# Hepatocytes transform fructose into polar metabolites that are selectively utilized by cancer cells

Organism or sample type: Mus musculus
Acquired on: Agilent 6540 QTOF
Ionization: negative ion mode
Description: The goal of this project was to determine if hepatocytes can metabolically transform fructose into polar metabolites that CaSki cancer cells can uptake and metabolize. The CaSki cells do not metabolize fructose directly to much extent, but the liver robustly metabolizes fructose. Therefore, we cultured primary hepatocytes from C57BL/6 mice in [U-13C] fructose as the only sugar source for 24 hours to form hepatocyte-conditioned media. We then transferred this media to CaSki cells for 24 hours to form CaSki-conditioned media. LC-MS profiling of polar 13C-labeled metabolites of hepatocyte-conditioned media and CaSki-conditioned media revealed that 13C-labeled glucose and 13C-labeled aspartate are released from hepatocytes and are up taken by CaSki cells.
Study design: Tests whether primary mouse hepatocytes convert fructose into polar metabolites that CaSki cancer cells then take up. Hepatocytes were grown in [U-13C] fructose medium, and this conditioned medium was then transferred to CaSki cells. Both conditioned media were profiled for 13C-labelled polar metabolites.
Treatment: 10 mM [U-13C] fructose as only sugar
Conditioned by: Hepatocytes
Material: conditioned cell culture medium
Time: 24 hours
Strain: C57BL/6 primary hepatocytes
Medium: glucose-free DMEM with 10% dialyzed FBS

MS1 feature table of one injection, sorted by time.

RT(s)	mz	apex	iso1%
1290	966.356	6.2e2	-
1291	1037.158	1.1e3	-
1291	1076.650	7.2e2	-
1292	696.787	9.5e2	-
1292	417.849	6.6e2	-
1292	910.712	6.4e2	-
1292	1177.959	5.9e2	-
1292	1258.598	5.8e2	-
1293	186.976	1.1e3	-
1293	1037.325	7.5e2	-
1293	330.906	7.4e2	-
1293	310.884	6.9e2	-
1293	536.817	6.1e2	-
1293	149.005	5.8e2	-
1294	878.715	9.4e2	-
1294	1117.661	7.2e2	-
1295	1014.999	7.5e2	-
1295	1222.108	6.9e2	-
1296	633.298	1.4e3	-
1296	845.222	1.2e3	-
1296	895.703	7.3e2	-
1296	187.958	7.1e2	-
1297	143.037	1.1e3	-
1297	364.886	7.8e2	-
1297	767.754	6.1e2	-
1298	185.976	1.9e3	-
1298	256.243	1.2e3	-
1298	426.850	1.1e3	-
1298	182.934	6.0e2	-
1298	294.181	5.9e2	-
1299	760.754	7.0e2	-
1299	1301.579	6.4e2	-
1299	1015.332	6.2e2	-
1299	1354.568	5.9e2	-
1300	194.994	1.4e3	-
1300	230.985	1.1e3	-
1300	1001.672	8.6e2	-
1300	813.737	8.3e2	-
1300	860.384	7.6e2	-
1300	944.351	6.6e2	-
